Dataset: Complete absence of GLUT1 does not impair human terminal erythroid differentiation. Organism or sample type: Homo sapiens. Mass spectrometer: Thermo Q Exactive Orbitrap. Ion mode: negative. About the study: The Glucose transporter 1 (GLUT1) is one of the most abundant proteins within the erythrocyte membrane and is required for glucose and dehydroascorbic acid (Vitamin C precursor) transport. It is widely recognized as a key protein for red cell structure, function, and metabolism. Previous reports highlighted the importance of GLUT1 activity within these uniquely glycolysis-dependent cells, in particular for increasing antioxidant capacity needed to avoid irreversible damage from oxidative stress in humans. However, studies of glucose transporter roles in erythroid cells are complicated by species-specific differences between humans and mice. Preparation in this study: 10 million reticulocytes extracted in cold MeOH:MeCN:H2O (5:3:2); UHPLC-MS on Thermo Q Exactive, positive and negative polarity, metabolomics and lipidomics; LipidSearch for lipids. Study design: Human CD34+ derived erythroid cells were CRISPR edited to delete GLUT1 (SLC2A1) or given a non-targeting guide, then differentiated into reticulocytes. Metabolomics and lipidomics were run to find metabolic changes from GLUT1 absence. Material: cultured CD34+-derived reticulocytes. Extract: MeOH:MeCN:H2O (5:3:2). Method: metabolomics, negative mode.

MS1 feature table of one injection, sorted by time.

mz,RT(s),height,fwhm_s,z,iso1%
117.054,157,9.7e3,15,-,-
145.086,157,8.6e3,5,-,-
804.612,157,8.3e3,12,-,-
219.102,157,8.0e3,5,-,-
696.957,157,7.4e3,8,-,-
221.081,157,7.2e3,7,-,-
611.383,157,5.6e3,2,-,-
101.059,157,5.5e3,3,-,-
301.217,157,4.2e4,2,-,-
199.097,157,7.9e3,10,-,-
761.581,157,6.1e4,32,1,47
543.324,157,5.6e4,2,-,-
699.980,157,5.5e4,4,-,-
297.243,157,5.1e4,2,1,22
808.513,157,4.6e4,31,1,52
392.308,157,4.6e4,42,-,-
698.972,157,4.5e4,9,-,-
387.203,157,4.2e4,2,-,-
378.293,157,3.7e4,39,-,-
686.468,157,3.5e4,5,-,-
697.462,157,3.4e4,12,-,-
583.512,157,3.4e4,4,-,-
818.593,157,3.1e4,4,1,39
401.218,157,2.9e4,2,-,-
724.988,157,2.8e4,11,-,-
475.382,157,2.7e4,4,1,31
550.315,157,2.5e4,3,-,-
589.336,157,2.4e4,4,-,-
816.531,157,2.3e4,20,1,58
910.454,157,2.1e4,18,1,53
733.550,157,2.0e4,6,-,-
844.607,157,1.8e4,16,-,-
786.672,157,1.7e4,27,-,-
787.532,157,1.5e4,26,-,-
713.490,157,1.3e4,22,-,-
288.072,157,1.3e4,7,-,-
736.526,157,1.3e4,5,-,-
672.453,157,1.3e4,3,-,-
862.433,157,1.2e4,4,-,-
595.372,157,1.2e4,9,-,-
255.196,157,1.2e4,4,-,-
159.101,157,1.1e4,9,-,-
142.924,157,1.0e4,27,-,-
864.573,157,9.9e3,18,-,-
239.128,157,9.8e3,10,-,-
715.610,157,9.2e3,3,-,-
109.039,157,9.1e3,3,-,-
289.087,157,9.0e3,7,-,-
273.134,157,9.0e3,17,-,-
307.194,157,8.8e3,3,-,-
785.508,157,8.2e3,3,-,-
549.382,157,8.2e3,3,-,-
97.064,157,8.0e3,16,-,-
231.087,157,7.8e3,3,-,-
806.583,157,7.6e3,2,-,-
598.370,157,7.4e3,7,-,-
152.034,157,7.3e3,9,-,-
136.039,157,7.1e3,5,-,-
257.103,157,7.1e3,4,-,-
158.081,157,6.9e3,7,-,-
155.106,157,6.8e3,7,-,-
434.318,158,3.0e4,2,-,-
570.344,158,2.9e4,2,-,-
789.524,158,2.4e4,11,-,-
191.107,158,2.4e4,2,-,-
231.175,158,1.6e4,2,-,-
760.513,158,1.4e4,18,-,-
821.566,158,1.3e4,18,-,-
790.596,158,1.0e4,29,-,-
782.497,158,1.0e4,18,-,-
257.139,158,9.1e3,12,-,-
759.618,158,9.0e3,7,-,-
596.121,158,7.4e3,11,-,-
503.208,158,6.8e3,6,-,-
243.160,158,6.4e3,5,-,-
136.897,158,1.7e4,7,-,-
475.391,158,1.6e4,11,-,-
825.548,158,8.7e3,13,-,-
131.033,158,7.9e3,3,-,-
365.088,158,7.5e3,13,-,-
74.989,159,2.6e4,2,-,-
169.065,159,1.3e4,40,-,-
818.530,159,9.3e3,15,-,-
102.018,159,7.1e3,6,-,-
833.610,159,6.1e3,3,-,-
709.965,159,1.1e4,4,-,-
609.528,159,6.8e4,2,1,49
298.046,159,3.8e4,2,-,-
299.044,159,3.3e4,2,-,-
92.020,159,1.9e4,2,-,-
173.117,159,9.9e3,23,-,-
150.008,159,7.5e3,3,-,-
796.512,159,6.6e3,6,-,-
216.054,159,6.0e3,2,-,-
515.214,160,4.5e4,3,1,50
711.447,160,1.7e4,2,1,64
569.201,160,1.7e4,2,-,-
215.128,160,6.1e3,2,-,-
596.220,161,1.2e4,2,-,-
131.034,161,6.3e3,5,-,-
